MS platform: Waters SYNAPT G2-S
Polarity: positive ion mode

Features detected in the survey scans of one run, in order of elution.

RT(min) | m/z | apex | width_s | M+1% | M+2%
1.64 | 122.025 | 2.9e3 | 16 | - | -
1.64 | 326.052 | 1.0e3 | 20 | - | -
1.64 | 243.074 | 8.6e2 | 15 | - | -
1.64 | 141.959 | 6.1e2 | 23 | - | -
1.70 | 244.062 | 1.7e3 | 20 | - | -
1.70 | 113.964 | 1.1e3 | 51 | - | -
1.70 | 350.086 | 1.1e3 | 20 | - | -
1.78 | 169.061 | 2.2e3 | 17 | - | -
1.78 | 130.087 | 2.1e3 | 32 | - | -
1.78 | 240.086 | 1.9e3 | 40 | - | -
1.78 | 180.102 | 1.8e3 | 74 | - | -
1.84 | 302.067 | 2.3e3 | 20 | - | -
1.84 | 241.068 | 2.3e3 | 20 | - | -
1.84 | 138.065 | 1.8e3 | 32 | - | -
1.84 | 124.076 | 1.4e3 | 17 | - | -
1.92 | 240.122 | 2.9e3 | 29 | - | -
1.92 | 224.091 | 2.2e3 | 20 | - | -
1.92 | 194.118 | 2.1e3 | 20 | - | -
1.92 | 264.087 | 1.8e3 | 32 | - | -
1.92 | 100.076 | 1.8e3 | 25 | - | -
1.92 | 241.119 | 1.8e3 | 20 | - | -
1.92 | 417.134 | 1.7e3 | 32 | - | -
1.92 | 309.058 | 1.7e3 | 25 | - | -
1.92 | 138.092 | 1.6e3 | 17 | - | -
1.92 | 126.055 | 1.3e3 | 20 | - | -
1.98 | 256.118 | 2.8e3 | 33 | - | -
1.98 | 267.133 | 2.8e3 | 24 | - | -
1.98 | 110.071 | 2.8e3 | 32 | - | -
1.98 | 274.092 | 2.3e3 | 24 | - | -
1.98 | 220.097 | 2.0e3 | 12 | - | -
1.98 | 224.128 | 1.8e3 | 25 | - | -
1.98 | 178.087 | 1.7e3 | 32 | - | -
1.98 | 215.139 | 1.3e3 | 29 | - | -
1.98 | 239.140 | 1.0e3 | 50 | - | -
2.04 | 257.100 | 2.8e3 | 20 | - | -
2.04 | 145.064 | 2.7e3 | 36 | - | -
2.04 | 281.149 | 2.3e3 | 29 | - | -
2.04 | 368.141 | 2.2e3 | 24 | - | -
2.04 | 329.119 | 1.9e3 | 20 | - | -
2.04 | 407.094 | 1.9e3 | 20 | - | -
2.04 | 162.022 | 1.8e3 | 32 | - | -
2.04 | 199.095 | 1.5e3 | 20 | - | -
2.04 | 191.069 | 1.3e3 | 44 | - | -
2.04 | 191.081 | 8.7e2 | 41 | - | -
2.12 | 210.113 | 2.7e3 | 20 | - | -
2.12 | 183.065 | 1.9e3 | 37 | - | -
2.12 | 133.065 | 1.9e3 | 54 | - | -
2.12 | 206.083 | 1.6e3 | 46 | - | -
2.12 | 415.122 | 1.3e3 | 37 | - | -
2.18 | 145.102 | 2.7e3 | 74 | - | -
2.18 | 246.075 | 1.7e3 | 29 | - | -
2.26 | 151.112 | 2.5e3 | 37 | - | -
2.26 | 175.112 | 2.4e3 | 20 | - | -
2.26 | 279.085 | 2.2e3 | 45 | - | -
2.26 | 355.100 | 2.0e3 | 44 | - | -
2.26 | 135.117 | 1.8e3 | 49 | - | -
2.26 | 211.095 | 1.8e3 | 41 | - | -
2.26 | 161.096 | 1.8e3 | 90 | - | -
2.26 | 349.128 | 1.4e3 | 37 | - | -
2.26 | 234.077 | 1.3e3 | 44 | - | -
2.26 | 128.063 | 1.3e3 | 49 | - | -
2.26 | 441.137 | 1.2e3 | 42 | - | -
2.32 | 121.065 | 2.4e3 | 41 | - | -
2.32 | 153.091 | 1.4e3 | 29 | - | -
2.32 | 209.154 | 1.3e3 | 61 | - | -
2.40 | 263.089 | 2.3e3 | 37 | - | -
2.40 | 353.156 | 1.6e3 | 57 | - | -
2.40 | 312.123 | 1.4e3 | 45 | - | -
2.46 | 179.107 | 2.8e3 | 25 | - | -
2.46 | 385.110 | 2.7e3 | 17 | - | -
2.46 | 225.148 | 2.6e3 | 29 | - | -
2.46 | 443.188 | 2.3e3 | 57 | - | -
2.46 | 469.202 | 2.1e3 | 50 | - | -
2.46 | 371.131 | 1.9e3 | 44 | - | -
2.46 | 323.111 | 1.7e3 | 29 | - | -
2.46 | 354.134 | 1.2e3 | 32 | - | -
2.46 | 219.101 | 1.2e3 | 62 | - | -
2.46 | 325.161 | 1.1e3 | 15 | - | -
2.52 | 311.183 | 2.8e3 | 20 | - | -
2.52 | 492.184 | 2.7e3 | 20 | - | -
2.52 | 183.101 | 2.7e3 | 57 | - | -
2.52 | 443.152 | 2.6e3 | 49 | - | -
2.52 | 343.194 | 2.0e3 | 33 | - | -
2.52 | 339.106 | 1.7e3 | 29 | - | -
2.52 | 235.058 | 1.4e3 | 33 | - | -
2.60 | 429.171 | 1.9e3 | 33 | - | -
2.60 | 177.091 | 1.8e3 | 41 | - | -
2.60 | 141.019 | 1.6e3 | 78 | - | -
2.60 | 159.029 | 1.5e3 | 20 | - | -
2.60 | 283.151 | 1.3e3 | 15 | - | -
2.60 | 123.117 | 1.3e3 | 57 | - | -
2.66 | 253.142 | 1.9e3 | 65 | - | -
2.66 | 415.157 | 1.4e3 | 37 | - | -
2.74 | 355.172 | 2.1e3 | 25 | - | -
2.74 | 445.166 | 1.6e3 | 36 | - | -
2.80 | 207.138 | 2.9e3 | 52 | - | -
2.80 | 173.096 | 2.2e3 | 25 | - | -
2.80 | 201.164 | 2.1e3 | 17 | - | -
2.80 | 163.112 | 1.6e3 | 52 | - | -
2.80 | 199.148 | 1.3e3 | 28 | - | -
2.80 | 171.117 | 8.0e2 | 57 | - | -
2.88 | 121.065 | 2.4e3 | 20 | - | -
2.88 | 203.070 | 1.8e3 | 40 | - | -
2.88 | 175.076 | 1.5e3 | 37 | - | -
2.88 | 237.149 | 7.4e2 | 37 | - | -
2.94 | 297.131 | 2.9e3 | 42 | - | -
2.94 | 277.142 | 1.3e3 | 29 | - | -
2.99 | 233.117 | 2.7e3 | 65 | - | -
2.99 | 235.095 | 1.9e3 | 29 | - | -
2.99 | 405.116 | 1.4e3 | 45 | - | -
2.99 | 451.158 | 1.3e3 | 50 | - | -
2.99 | 175.149 | 1.3e3 | 45 | - | -
2.99 | 237.111 | 8.2e2 | 32 | - | -
3.07 | 323.146 | 2.5e3 | 17 | - | -
3.07 | 166.085 | 2.2e3 | 45 | - | -
3.07 | 483.146 | 1.9e3 | 15 | - | -
3.07 | 421.108 | 1.8e3 | 33 | - | -
3.07 | 413.141 | 1.7e3 | 25 | - | -
3.07 | 301.075 | 1.2e3 | 138 | - | -
3.07 | 111.081 | 1.2e3 | 60 | - | -
3.07 | 401.111 | 1.0e3 | 56 | - | -
3.13 | 455.224 | 2.7e3 | 21 | - | -
3.13 | 229.120 | 2.2e3 | 25 | - | -
3.13 | 327.106 | 1.8e3 | 57 | - | -
3.13 | 469.167 | 1.8e3 | 28 | - | -
3.13 | 396.169 | 1.5e3 | 17 | - | -
3.13 | 473.176 | 1.4e3 | 33 | - | -
3.13 | 217.123 | 1.3e3 | 70 | - | -
3.13 | 323.157 | 1.3e3 | 28 | - | -
3.13 | 335.076 | 8.9e2 | 17 | - | -
3.13 | 393.155 | 4.7e2 | 20 | - | -
3.21 | 302.141 | 2.2e3 | 13 | - | -
3.21 | 286.109 | 2.2e3 | 25 | - | -
3.21 | 295.188 | 2.1e3 | 36 | - | -
3.21 | 243.120 | 1.9e3 | 17 | - | -
3.21 | 429.115 | 1.2e3 | 42 | - | -
3.21 | 411.163 | 9.8e2 | 33 | - | -
3.21 | 289.104 | 9.7e2 | 45 | - | -
3.21 | 313.161 | 7.7e2 | 20 | - | -
3.21 | 189.054 | 6.6e2 | 52 | - | -
3.27 | 265.143 | 2.6e3 | 20 | - | -
3.27 | 465.172 | 1.4e3 | 28 | - | -
3.27 | 130.966 | 6.6e2 | 61 | - | -
3.27 | 431.189 | 6.5e2 | 56 | - | -
3.35 | 188.071 | 2.9e3 | 25 | - | -
3.35 | 201.126 | 2.2e3 | 49 | - | -
3.35 | 347.224 | 1.8e3 | 40 | - | -
3.35 | 173.132 | 1.7e3 | 72 | - | -
3.35 | 187.112 | 1.7e3 | 15 | - | -
3.35 | 313.105 | 1.6e3 | 15 | - | -
3.35 | 219.138 | 1.4e3 | 20 | - | -
3.35 | 185.132 | 6.6e2 | 28 | - | -
3.41 | 293.173 | 1.8e3 | 16 | - | -
3.41 | 273.167 | 1.8e3 | 16 | - | -
3.41 | 221.154 | 1.1e3 | 105 | - | -
3.41 | 136.931 | 7.8e2 | 105 | - | -
3.41 | 217.084 | 5.9e2 | 45 | - | -
3.47 | 287.147 | 2.7e3 | 23 | - | -
3.47 | 137.096 | 2.2e3 | 15 | - | -
3.47 | 261.149 | 1.5e3 | 20 | - | -
3.47 | 229.141 | 1.5e3 | 28 | - | -
3.47 | 301.117 | 1.5e3 | 15 | - | -
3.47 | 279.158 | 9.6e2 | 70 | - | -
3.47 | 207.112 | 8.3e2 | 56 | - | -
3.47 | 277.143 | 7.6e2 | 20 | - | -
3.47 | 243.136 | 5.4e2 | 23 | - | -
3.47 | 323.151 | 4.6e2 | 25 | - | -
3.55 | 449.177 | 2.7e3 | 16 | - | -
3.55 | 161.060 | 2.4e3 | 25 | - | -
3.55 | 135.044 | 2.3e3 | 23 | - | -
3.55 | 117.070 | 2.2e3 | 25 | - | -
3.55 | 371.166 | 1.9e3 | 25 | - | -
3.55 | 429.182 | 1.9e3 | 15 | - | -
3.55 | 125.097 | 1.2e3 | 32 | - | -
3.55 | 250.112 | 1.0e3 | 16 | - | -
3.55 | 319.150 | 4.8e2 | 43 | - | -
3.55 | 291.156 | 4.2e2 | 21 | - | -
3.60 | 450.176 | 2.1e3 | 12 | - | -
3.60 | 330.137 | 1.8e3 | 25 | - | -
3.60 | 271.152 | 1.7e3 | 28 | - | -
3.60 | 279.123 | 1.2e3 | 32 | - | -
3.60 | 288.127 | 9.8e2 | 41 | - | -
3.68 | 357.152 | 2.0e3 | 40 | - | -
3.68 | 225.043 | 1.9e3 | 16 | - | -
3.68 | 163.112 | 1.7e3 | 28 | - | -
3.68 | 219.063 | 1.4e3 | 40 | - | -
3.68 | 285.132 | 9.3e2 | 28 | - | -
3.68 | 437.107 | 4.5e2 | 28 | - | -
3.74 | 191.143 | 2.6e3 | 23 | - | -
3.74 | 231.137 | 2.3e3 | 12 | - | -
3.74 | 149.060 | 2.1e3 | 16 | - | -
3.74 | 304.157 | 2.0e3 | 33 | - | -
3.74 | 465.137 | 1.6e3 | 15 | - | -
3.74 | 341.159 | 1.1e3 | 20 | - | -
3.74 | 505.128 | 1.0e3 | 28 | - | -
3.74 | 309.168 | 9.5e2 | 25 | - | -
3.74 | 113.986 | 9.1e2 | 15 | - | -
3.74 | 193.049 | 8.9e2 | 23 | - | -
3.74 | 195.101 | 8.4e2 | 36 | - | -
3.74 | 195.087 | 3.9e2 | 76 | - | -
3.82 | 307.115 | 2.3e3 | 15 | - | -
3.82 | 173.079 | 1.9e3 | 15 | - | -
3.82 | 401.141 | 1.7e3 | 28 | - | -
3.82 | 265.142 | 1.5e3 | 12 | - | -
3.82 | 231.101 | 1.5e3 | 20 | - | -
3.82 | 184.056 | 1.4e3 | 25 | - | -
3.82 | 514.076 | 1.3e3 | 16 | - | -
3.82 | 153.055 | 1.0e3 | 20 | - | -
3.82 | 267.158 | 7.0e2 | 28 | - | -
3.82 | 219.176 | 6.4e2 | 33 | - | -
3.82 | 149.133 | 5.4e2 | 56 | - | -
3.82 | 129.069 | 5.0e2 | 41 | - | -
3.88 | 295.187 | 2.7e3 | 12 | - | -
3.88 | 313.162 | 1.6e3 | 23 | - | -
3.88 | 165.055 | 1.3e3 | 23 | - | -
3.88 | 455.187 | 1.2e3 | 78 | - | -
3.88 | 259.096 | 9.3e2 | 28 | - | -
3.88 | 335.146 | 6.3e2 | 36 | - | -
3.88 | 467.162 | 5.9e2 | 35 | - | -
3.88 | 237.934 | 4.8e2 | 65 | - | -
3.88 | 280.097 | 3.0e2 | 32 | - | -
3.94 | 249.112 | 2.9e3 | 36 | - | -
3.94 | 121.102 | 2.0e3 | 36 | - | -
3.94 | 189.091 | 1.7e3 | 40 | - | -
3.94 | 399.104 | 1.7e3 | 15 | - | -
3.94 | 215.106 | 1.2e3 | 32 | - | -
3.94 | 405.113 | 1.2e3 | 36 | - | -
3.94 | 431.134 | 9.6e2 | 56 | - | -
3.94 | 237.149 | 7.9e2 | 28 | - | -
3.94 | 219.101 | 5.5e2 | 60 | - | -
4.01 | 361.140 | 2.5e3 | 23 | - | -
4.01 | 423.126 | 2.4e3 | 33 | 20 | -
4.01 | 454.207 | 1.6e3 | 40 | - | -
4.01 | 241.141 | 1.2e3 | 33 | - | -
4.01 | 213.922 | 3.4e2 | 28 | - | -
4.01 | 316.154 | 2.7e2 | 36 | - | -
4.07 | 269.135 | 2.7e3 | 16 | - | -
4.07 | 144.992 | 9.9e2 | 152 | - | -
4.07 | 412.126 | 8.2e2 | 28 | - | -
4.07 | 245.116 | 6.6e2 | 73 | - | -
4.07 | 131.951 | 6.6e2 | 160 | - | -
4.07 | 252.045 | 5.8e2 | 25 | - | -
4.07 | 279.157 | 5.6e2 | 28 | - | -
4.07 | 489.169 | 4.7e2 | 32 | - | -
4.07 | 339.178 | 2.8e2 | 28 | - | -
4.15 | 471.183 | 2.5e3 | 16 | - | -
4.15 | 125.987 | 1.4e3 | 238 | - | -
4.15 | 204.086 | 1.2e3 | 16 | - | -
4.15 | 289.104 | 1.1e3 | 16 | - | -
4.15 | 271.206 | 9.9e2 | 32 | - | -
4.15 | 217.032 | 8.0e2 | 85 | - | -
4.15 | 138.056 | 4.4e2 | 28 | - | -
4.15 | 229.158 | 2.9e2 | 48 | - | -
4.21 | 135.117 | 2.7e3 | 16 | - | -
4.21 | 233.076 | 2.7e3 | 13 | - | -
4.21 | 140.069 | 2.1e3 | 89 | - | -
4.21 | 339.143 | 1.3e3 | 20 | - | -
4.21 | 281.070 | 9.5e2 | 16 | - | -
4.21 | 398.126 | 7.1e2 | 25 | - | -
4.21 | 523.253 | 6.2e2 | 32 | - | -
4.21 | 110.009 | 3.7e2 | 23 | - | -
4.29 | 191.107 | 2.8e3 | 15 | - | -
4.29 | 395.133 | 2.4e3 | 15 | - | -
4.29 | 257.136 | 1.4e3 | 12 | - | -
4.29 | 182.058 | 8.1e2 | 134 | - | -
4.29 | 318.170 | 6.2e2 | 28 | - | -
4.29 | 145.929 | 3.6e2 | 48 | - | -
4.29 | 209.928 | 3.3e2 | 61 | - | -
4.35 | 175.148 | 9.6e2 | 28 | - | -
4.35 | 413.143 | 7.7e2 | 25 | - | -
4.35 | 282.221 | 4.2e2 | 112 | - | -
4.40 | 473.199 | 2.8e3 | 36 | - | -
4.40 | 167.107 | 2.0e3 | 23 | - | -
4.40 | 215.127 | 1.4e3 | 40 | - | -
4.40 | 309.131 | 7.4e2 | 23 | - | -
4.40 | 116.975 | 4.5e2 | 117 | - | -
4.48 | 286.201 | 2.0e3 | 41 | - | -
4.48 | 121.028 | 2.0e3 | 17 | - | -
4.48 | 209.116 | 1.7e3 | 17 | - | -
4.48 | 176.986 | 1.5e3 | 13 | - | -
4.48 | 124.008 | 1.4e3 | 12 | - | -
4.48 | 154.967 | 5.5e2 | 84 | - | -
4.48 | 245.153 | 4.0e2 | 53 | - | -
4.54 | 119.086 | 2.7e3 | 17 | - | -
4.54 | 131.086 | 2.6e3 | 13 | - | -
4.54 | 183.117 | 2.5e3 | 25 | - | -
4.54 | 132.081 | 2.4e3 | 25 | - | -
4.54 | 137.133 | 2.4e3 | 25 | - | -
4.54 | 128.062 | 2.3e3 | 21 | - | -
4.54 | 109.102 | 2.2e3 | 17 | - | -
4.54 | 263.067 | 2.2e3 | 36 | - | -
4.54 | 187.112 | 2.0e3 | 32 | - | -
4.54 | 189.127 | 1.9e3 | 32 | - | -
4.54 | 175.112 | 1.7e3 | 21 | - | -
4.54 | 157.101 | 1.7e3 | 25 | - | -
4.54 | 217.086 | 1.6e3 | 28 | - | -
4.54 | 181.123 | 1.6e3 | 25 | - | -
4.54 | 237.147 | 1.6e3 | 25 | - | -
4.54 | 159.029 | 1.5e3 | 23 | - | -
4.54 | 171.117 | 1.5e3 | 28 | - | -
4.54 | 159.081 | 1.5e3 | 28 | - | -
4.54 | 163.076 | 1.4e3 | 25 | - | -
4.54 | 173.096 | 1.3e3 | 20 | - | -
4.54 | 357.139 | 1.2e3 | 21 | - | -
4.54 | 145.063 | 1.2e3 | 28 | - | -
4.54 | 203.143 | 1.2e3 | 17 | - | -
4.54 | 207.137 | 1.2e3 | 25 | - | -
4.54 | 217.123 | 1.2e3 | 23 | - | -
4.54 | 109.065 | 1.2e3 | 28 | - | -
4.54 | 169.102 | 1.1e3 | 20 | - | -
4.54 | 141.069 | 1.1e3 | 17 | - | -
4.54 | 155.086 | 1.1e3 | 28 | - | -
4.54 | 115.054 | 1.1e3 | 28 | - | -
4.54 | 253.108 | 1.0e3 | 17 | - | -
4.54 | 187.076 | 9.7e2 | 20 | - | -
4.54 | 199.112 | 8.3e2 | 45 | - | -
4.54 | 185.133 | 8.2e2 | 17 | - | -
4.54 | 297.078 | 7.4e2 | 25 | - | -
4.54 | 196.976 | 4.7e2 | 53 | - | -
4.62 | 233.152 | 1.9e3 | 25 | - | -
4.62 | 211.132 | 1.8e3 | 28 | - | -
4.62 | 341.126 | 3.7e2 | 32 | - | -
4.68 | 143.107 | 1.6e3 | 25 | - | -
4.68 | 148.112 | 6.9e2 | 96 | - | -
4.68 | 237.934 | 5.1e2 | 71 | - | -
4.76 | 291.120 | 2.9e3 | 41 | - | -
4.76 | 147.080 | 1.7e3 | 20 | - | -
4.76 | 235.132 | 1.6e3 | 41 | - | -
4.76 | 387.161 | 1.6e3 | 32 | - | -
4.76 | 273.109 | 1.3e3 | 35 | - | -
4.76 | 303.195 | 1.3e3 | 12 | - | -
4.76 | 232.997 | 8.3e2 | 36 | - | -
4.76 | 277.144 | 6.0e2 | 15 | - | -
4.82 | 407.166 | 1.9e3 | 20 | - | -
4.82 | 279.120 | 1.2e3 | 20 | - | -
4.82 | 223.169 | 8.2e2 | 48 | - | -
4.82 | 136.048 | 2.7e2 | 20 | - | -
4.82 | 309.078 | 2.2e2 | 33 | - | -
4.87 | 291.157 | 8.2e2 | 28 | - | -
4.95 | 181.085 | 2.3e3 | 13 | - | -
4.95 | 191.144 | 1.9e3 | 20 | - | -
4.95 | 307.115 | 1.3e3 | 28 | - | -
4.95 | 308.153 | 1.2e3 | 12 | - | -
4.95 | 223.907 | 6.7e2 | 169 | - | -
4.95 | 156.042 | 5.0e2 | 33 | - | -
4.95 | 214.918 | 4.9e2 | 71 | - | -
4.95 | 117.960 | 4.5e2 | 48 | - | -
4.95 | 307.152 | 3.3e2 | 28 | - | -
5.01 | 486.232 | 1.2e3 | 56 | - | -
5.01 | 208.944 | 1.0e3 | 68 | - | -
5.01 | 179.065 | 4.6e2 | 43 | - | -
5.01 | 264.126 | 3.7e2 | 28 | - | -
5.01 | 177.901 | 2.2e2 | 28 | - | -
5.01 | 483.180 | 1.7e2 | 28 | - | -
5.09 | 385.146 | 2.4e3 | 28 | 21 | -
5.09 | 247.132 | 1.8e3 | 20 | - | -
5.09 | 151.076 | 1.8e3 | 20 | - | -
5.09 | 163.112 | 1.3e3 | 16 | - | -
5.09 | 203.070 | 9.6e2 | 31 | - | -
5.09 | 223.063 | 5.0e2 | 20 | - | -
5.09 | 429.236 | 4.9e2 | 61 | - | -
5.09 | 124.956 | 4.0e2 | 56 | - | -
5.09 | 185.118 | 2.8e2 | 36 | - | -
5.09 | 124.037 | 2.3e2 | 20 | - | -
5.15 | 113.964 | 2.7e3 | 214 | - | -
5.15 | 251.164 | 2.7e3 | 23 | - | -
5.15 | 149.097 | 2.6e3 | 16 | - | -
5.15 | 191.107 | 2.5e3 | 20 | - | -
5.15 | 265.144 | 2.0e3 | 13 | - | -
5.15 | 121.101 | 1.5e3 | 16 | - | -
5.15 | 131.086 | 1.3e3 | 20 | - | -
5.15 | 173.096 | 9.2e2 | 20 | - | -
5.15 | 263.126 | 8.2e2 | 43 | - | -
5.15 | 311.085 | 7.8e2 | 31 | - | -
5.15 | 235.167 | 7.4e2 | 36 | - | -
5.15 | 167.917 | 7.4e2 | 125 | - | -
5.15 | 301.139 | 3.8e2 | 28 | - | -
5.15 | 309.939 | 3.0e2 | 36 | - | -
5.15 | 103.956 | 2.9e2 | 44 | - | -
5.15 | 187.148 | 2.9e2 | 43 | - | -
5.15 | 239.089 | 2.9e2 | 44 | - | -
5.15 | 246.116 | 2.7e2 | 20 | - | -
5.23 | 181.086 | 2.0e3 | 20 | - | -
5.23 | 325.068 | 1.8e3 | 20 | - | -
5.23 | 218.928 | 1.4e3 | 140 | - | -
5.23 | 151.922 | 1.2e3 | 132 | - | -
5.23 | 177.055 | 7.7e2 | 28 | - | -
5.23 | 130.967 | 7.6e2 | 141 | - | -
5.23 | 181.933 | 5.9e2 | 104 | - | -
5.23 | 138.990 | 4.4e2 | 52 | - | -
5.23 | 327.141 | 3.2e2 | 33 | - | -
5.23 | 313.160 | 2.5e2 | 20 | - | -
5.28 | 190.933 | 2.1e3 | 84 | - | -
5.28 | 409.182 | 2.0e3 | 24 | - | -
5.28 | 461.106 | 1.3e3 | 12 | - | -
5.28 | 159.957 | 1.2e3 | 79 | - | -
5.28 | 236.939 | 1.1e3 | 144 | - | -
5.28 | 286.141 | 1.1e3 | 23 | - | -
5.28 | 191.940 | 8.2e2 | 129 | - | -
5.28 | 245.894 | 7.7e2 | 160 | - | -
